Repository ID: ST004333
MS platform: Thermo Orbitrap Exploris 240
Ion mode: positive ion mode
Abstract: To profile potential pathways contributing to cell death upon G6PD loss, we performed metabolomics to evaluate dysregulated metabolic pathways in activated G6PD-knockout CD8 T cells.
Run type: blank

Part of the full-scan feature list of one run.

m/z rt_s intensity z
133.086 796 3.4e4 -
212.149 796 1.9e4 -
132.077 796 8.3e3 -
262.912 796 8.1e3 -
222.133 796 7.4e3 -
146.980 798 3.3e4 -
168.123 798 2.2e4 -
506.278 798 2.0e4 1
146.092 798 1.5e4 -
234.097 798 8.6e3 -
284.134 798 7.0e3 -
195.117 798 5.6e3 -
478.283 800 1.3e4 -
342.900 800 1.3e4 -
360.867 800 1.2e4 -
131.118 800 1.1e4 -
338.266 800 7.2e3 -
204.913 801 1.1e5 -
214.971 801 8.1e4 -
126.991 801 6.2e4 -
270.885 801 5.4e4 -
180.894 801 3.3e4 -
156.981 801 3.0e4 -
310.877 801 2.8e4 -
175.936 801 2.6e4 -
132.980 801 2.2e4 -
262.888 801 2.1e4 -
286.859 801 1.7e4 -
131.946 801 1.6e4 -
124.024 801 1.4e4 -
284.869 801 1.4e4 -
413.266 801 1.1e4 -
420.877 801 1.1e4 -
175.096 801 1.0e4 -
376.849 801 1.0e4 -
326.851 801 9.6e3 -
190.107 801 7.3e3 -
464.841 801 7.2e3 -
328.160 801 7.1e3 -
442.859 801 7.0e3 -
382.849 801 6.1e3 -
184.169 801 5.4e3 -
158.154 805 6.9e4 -
158.012 805 3.7e4 -
144.065 805 1.1e4 -
123.091 805 8.7e3 -
225.207 805 5.9e3 -
319.267 805 5.9e3 -
231.159 805 5.2e3 -
173.153 805 5.2e3 -
120.102 806 2.9e4 -
148.097 806 2.6e4 -
294.173 806 9.3e3 -
180.102 806 5.6e3 -
287.149 806 5.5e3 -
220.971 808 1.7e4 -
240.107 808 8.8e3 -
175.985 808 7.2e3 -
273.167 808 5.2e3 -
200.023 810 8.8e4 -
164.128 810 3.1e4 -
152.100 810 1.3e4 -
158.996 810 1.2e4 -
142.035 810 1.2e4 -
239.223 810 8.0e3 -
123.084 810 7.6e3 -
227.684 810 7.4e3 -
326.844 810 7.3e3 -
217.038 810 7.1e3 -
296.237 810 6.9e3 -
301.141 810 5.8e3 -
370.919 810 5.1e3 -
144.982 811 8.3e4 -
227.223 811 2.1e4 -
898.918 811 2.0e4 2
237.944 811 1.8e4 -
215.223 811 1.8e4 -
256.939 811 9.4e3 -
310.168 811 9.0e3 -
129.138 811 7.8e3 -
250.165 811 6.3e3 -
130.134 811 5.9e3 -
165.112 811 5.8e3 -
158.165 813 1.9e4 -
130.966 813 1.3e4 -
213.207 813 9.9e3 -
260.872 813 8.1e3 -
358.918 813 6.7e3 -
502.839 813 6.5e3 -
184.045 814 2.6e4 -
190.143 814 2.5e4 -
196.918 814 2.0e4 -
310.235 814 1.6e4 -
324.184 814 1.4e4 -
352.215 814 8.4e3 -
202.083 814 7.7e3 -
292.908 814 7.1e3 -
243.936 814 5.9e3 -
446.847 814 5.8e3 -
203.223 816 1.7e4 -
374.858 816 1.0e4 -
204.993 816 8.9e3 -
334.865 816 8.3e3 -
282.154 816 8.0e3 -
358.880 816 7.2e3 -
142.086 816 7.0e3 -
316.921 816 6.1e3 -
268.947 816 5.9e3 -
285.128 816 5.8e3 -
202.921 818 6.5e4 -
263.146 818 5.4e4 -
204.939 818 2.0e4 -
310.904 818 1.3e4 -
411.230 818 1.3e4 -
180.978 818 1.2e4 -
194.900 818 1.1e4 -
157.170 818 1.1e4 -
396.874 818 8.1e3 -
380.875 818 8.0e3 -
188.962 818 7.6e3 -
548.865 818 7.6e3 -
157.086 818 5.9e3 -
632.848 818 5.9e3 -
224.912 818 5.4e3 -
252.144 819 6.4e4 -
138.968 819 2.0e4 -
262.981 819 1.3e4 -
264.143 819 9.6e3 -
121.966 819 9.0e3 -
542.857 819 8.6e3 -
464.882 819 8.4e3 -
212.962 819 8.2e3 -
570.848 819 7.4e3 -
326.935 819 7.1e3 -
226.936 819 6.3e3 -
206.066 819 6.0e3 -
229.050 821 1.0e4 -
128.957 821 8.4e3 -
224.045 821 8.4e3 -
186.918 821 7.7e3 -
222.133 821 7.4e3 -
211.096 821 6.1e3 -
136.949 821 5.8e3 -
492.865 821 5.5e3 -
252.890 821 5.3e3 -
141.066 821 5.0e3 -
160.133 823 1.4e4 -
162.076 823 1.0e4 -
175.119 823 1.0e4 -
236.149 823 8.0e3 -
359.124 823 6.9e3 -
174.972 823 6.2e3 -
176.128 823 5.9e3 -
281.157 823 5.5e3 -
240.918 824 3.7e4 -
411.565 824 1.3e4 -
568.852 824 6.4e3 -
256.892 824 6.0e3 -
180.102 824 5.6e3 -
141.091 824 5.4e3 -
184.889 826 3.4e4 -
162.907 826 2.6e4 -
224.881 826 2.0e4 -
262.201 826 1.8e4 -
119.130 826 1.5e4 -
290.853 826 8.7e3 -
165.091 826 5.6e3 -
216.123 826 5.3e3 -
218.936 828 1.8e4 -
381.880 828 8.1e3 -
482.836 828 7.5e3 -
395.919 828 6.2e3 -
165.021 828 5.9e3 -
189.073 829 5.1e4 -
239.001 829 3.1e4 -
396.916 829 2.7e4 -
281.048 829 2.3e4 -
263.037 829 1.4e4 -
173.957 829 1.3e4 -
318.938 829 9.5e3 -
168.068 829 8.0e3 -
119.130 829 7.7e3 -
383.877 829 7.4e3 -
308.185 829 5.5e3 -
507.281 829 5.2e3 -
184.169 829 5.2e3 -
199.999 831 1.0e5 -
150.991 831 7.1e4 -
158.972 831 4.9e4 -
174.991 831 3.3e4 -
212.991 831 2.7e4 -
234.973 831 1.9e4 -
151.975 831 1.1e4 -
176.983 831 1.0e4 -
197.988 831 8.4e3 -
198.128 831 5.9e3 -
186.912 833 1.0e5 -
226.904 833 3.4e4 -
264.889 833 2.2e4 -
320.884 833 1.6e4 -
